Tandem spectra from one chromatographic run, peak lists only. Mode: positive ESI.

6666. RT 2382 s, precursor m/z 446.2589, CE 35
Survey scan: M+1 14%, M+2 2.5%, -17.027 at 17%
mz: [429.197, 411.197]
int: [100, 4]

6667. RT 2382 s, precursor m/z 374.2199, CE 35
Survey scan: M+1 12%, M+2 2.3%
mz: [357.206, 297.123, 339.178, 331.280, 315.137, 340.096, 299.895, 357.829, 298.681, 366.205]
int: [100, 79, 67, 57, 40, 38, 35, 34, 29, 28]

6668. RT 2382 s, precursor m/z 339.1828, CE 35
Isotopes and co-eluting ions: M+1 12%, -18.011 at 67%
mz: [320.978, 279.199, 311.256, 295.306, 307.248, 274.940, 217.093, 171.131, 293.048, 261.208]
int: [100, 39, 12, 12, 11, 10, 9, 9, 8, 7]

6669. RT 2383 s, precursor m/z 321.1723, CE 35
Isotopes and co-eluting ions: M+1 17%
mz: [145.012, 232.966, 189.119, 147.061, 190.979, 277.145, 303.086, 102.910, 235.092, 275.071]
int: [100, 77, 32, 28, 17, 14, 11, 10, 10, 3]

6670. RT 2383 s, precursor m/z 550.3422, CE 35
mz: [533.173, 406.830, 338.912, 302.099, 389.026, 231.011, 301.108, 424.986, 320.796, 249.062]
int: [100, 13, 12, 12, 11, 8, 7, 7, 5, 4]

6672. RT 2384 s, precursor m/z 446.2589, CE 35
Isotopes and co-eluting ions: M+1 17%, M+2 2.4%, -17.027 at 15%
mz: [429.157, 411.059]
int: [100, 4]

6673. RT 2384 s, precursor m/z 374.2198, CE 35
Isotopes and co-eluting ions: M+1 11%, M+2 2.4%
mz: [340.059, 322.162, 339.083, 297.186, 357.440, 356.713, 331.284, 329.055, 358.428, 294.210]
int: [100, 77, 59, 25, 22, 21, 20, 13, 10, 9]

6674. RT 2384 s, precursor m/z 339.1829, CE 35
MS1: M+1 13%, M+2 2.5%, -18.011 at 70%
mz: [321.189, 279.180, 216.966, 274.993, 171.156, 199.186, 218.162, 329.720, 187.093, 189.012]
int: [100, 27, 26, 24, 19, 15, 13, 13, 10, 9]

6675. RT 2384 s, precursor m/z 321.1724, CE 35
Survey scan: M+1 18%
mz: [145.048, 232.931, 189.105, 147.052, 191.090, 235.118, 303.228, 277.077, 102.955, 217.163]
int: [100, 60, 37, 23, 16, 13, 13, 12, 7, 4]

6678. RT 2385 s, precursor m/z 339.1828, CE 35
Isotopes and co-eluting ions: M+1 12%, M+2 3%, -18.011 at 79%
mz: [321.095, 311.128, 216.960, 279.171, 248.959, 170.895, 189.035, 198.870, 307.263, 175.095]
int: [100, 21, 19, 16, 12, 11, 11, 9, 7, 7]

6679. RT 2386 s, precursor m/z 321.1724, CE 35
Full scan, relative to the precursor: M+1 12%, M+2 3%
mz: [145.031, 232.932, 189.014, 146.906, 235.078, 191.045, 277.004, 102.930, 303.153, 275.048]
int: [100, 62, 33, 23, 14, 13, 13, 13, 11, 4]

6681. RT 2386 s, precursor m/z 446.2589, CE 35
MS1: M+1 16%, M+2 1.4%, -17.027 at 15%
mz: [430.236, 412.255]
int: [100, 3]

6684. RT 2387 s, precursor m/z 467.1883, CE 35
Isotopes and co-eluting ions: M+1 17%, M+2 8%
mz: [409.178]
int: [100]

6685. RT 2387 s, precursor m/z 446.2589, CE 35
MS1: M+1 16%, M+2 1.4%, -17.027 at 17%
mz: [430.111, 412.048]
int: [100, 4]

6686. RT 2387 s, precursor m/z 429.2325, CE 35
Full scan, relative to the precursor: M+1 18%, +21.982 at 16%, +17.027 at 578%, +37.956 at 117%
mz: [411.245, 235.001, 323.022, 383.080, 133.079, 279.030, 177.057, 190.939, 147.017, 221.061]
int: [100, 70, 49, 47, 40, 33, 30, 30, 22, 21]

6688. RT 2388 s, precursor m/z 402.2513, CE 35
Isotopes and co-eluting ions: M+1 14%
mz: [320.991, 338.997, 338.375, 385.233, 348.320]
int: [100, 17, 5, 4, 3]

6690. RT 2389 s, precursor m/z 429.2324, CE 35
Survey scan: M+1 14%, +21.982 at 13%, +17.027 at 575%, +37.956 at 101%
mz: [411.096, 235.071, 132.962, 323.066, 383.047, 279.030, 191.020, 177.066, 146.977, 221.103]
int: [100, 79, 54, 52, 38, 38, 35, 33, 26, 24]

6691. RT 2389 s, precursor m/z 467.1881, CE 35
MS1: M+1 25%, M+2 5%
mz: [409.180, 448.280, 449.316]
int: [100, 2, 2]

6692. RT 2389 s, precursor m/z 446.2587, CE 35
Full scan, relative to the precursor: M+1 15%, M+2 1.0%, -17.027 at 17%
mz: [430.132, 412.071]
int: [100, 4]

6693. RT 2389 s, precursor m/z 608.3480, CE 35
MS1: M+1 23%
mz: [429.182, 341.176]
int: [100, 3]

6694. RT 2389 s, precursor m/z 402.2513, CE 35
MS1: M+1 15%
mz: [321.124, 338.766, 384.124, 239.941, 385.260]
int: [100, 22, 6, 2, 2]

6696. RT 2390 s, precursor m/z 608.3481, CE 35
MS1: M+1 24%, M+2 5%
mz: [429.212, 385.180, 341.146, 265.022]
int: [100, 3, 2, 2]

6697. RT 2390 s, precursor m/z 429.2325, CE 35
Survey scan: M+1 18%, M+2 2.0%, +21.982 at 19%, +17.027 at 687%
mz: [411.240, 234.959, 133.075, 323.145, 383.097, 177.067, 279.102, 190.987, 147.003, 341.256]
int: [100, 81, 55, 51, 51, 47, 41, 34, 34, 27]

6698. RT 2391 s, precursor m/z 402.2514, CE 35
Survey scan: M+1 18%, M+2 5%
mz: [321.069, 338.924, 359.106, 365.319, 385.319, 374.171]
int: [100, 16, 4, 3, 3, 2]

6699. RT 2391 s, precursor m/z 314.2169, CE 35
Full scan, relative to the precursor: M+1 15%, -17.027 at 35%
mz: [297.095]
int: [100]

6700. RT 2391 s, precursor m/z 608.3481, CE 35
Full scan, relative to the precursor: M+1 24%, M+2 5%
mz: [430.222, 429.174]
int: [100, 38]

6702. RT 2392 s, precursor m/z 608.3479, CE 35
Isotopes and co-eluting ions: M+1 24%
mz: [429.166, 341.224, 385.211]
int: [100, 3, 2]

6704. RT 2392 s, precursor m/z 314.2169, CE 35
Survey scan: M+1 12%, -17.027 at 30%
mz: [297.063]
int: [100]

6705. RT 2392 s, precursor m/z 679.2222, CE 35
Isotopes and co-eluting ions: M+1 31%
mz: [323.172, 311.107, 660.464, 661.369, 341.148, 291.237, 279.223, 503.106, 517.244, 647.253]
int: [100, 99, 31, 20, 19, 16, 13, 9, 7, 6]

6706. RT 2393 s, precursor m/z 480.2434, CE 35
mz: [359.100, 462.169, 341.184, 380.204, 300.234, 318.228, 358.440, 379.224, 408.443, 161.001]
int: [100, 75, 67, 53, 30, 23, 14, 14, 13, 13]

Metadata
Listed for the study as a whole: Petroselinum crispum, blank sample
MS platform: LTQ-FT (Thermo Fisher Scientific)
Run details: organism: Petroselinum crispum; cultivar: Paramount; tissue: shoot; treatment: greenhouse grown
Project: LC-MS analysis of parsley
Repository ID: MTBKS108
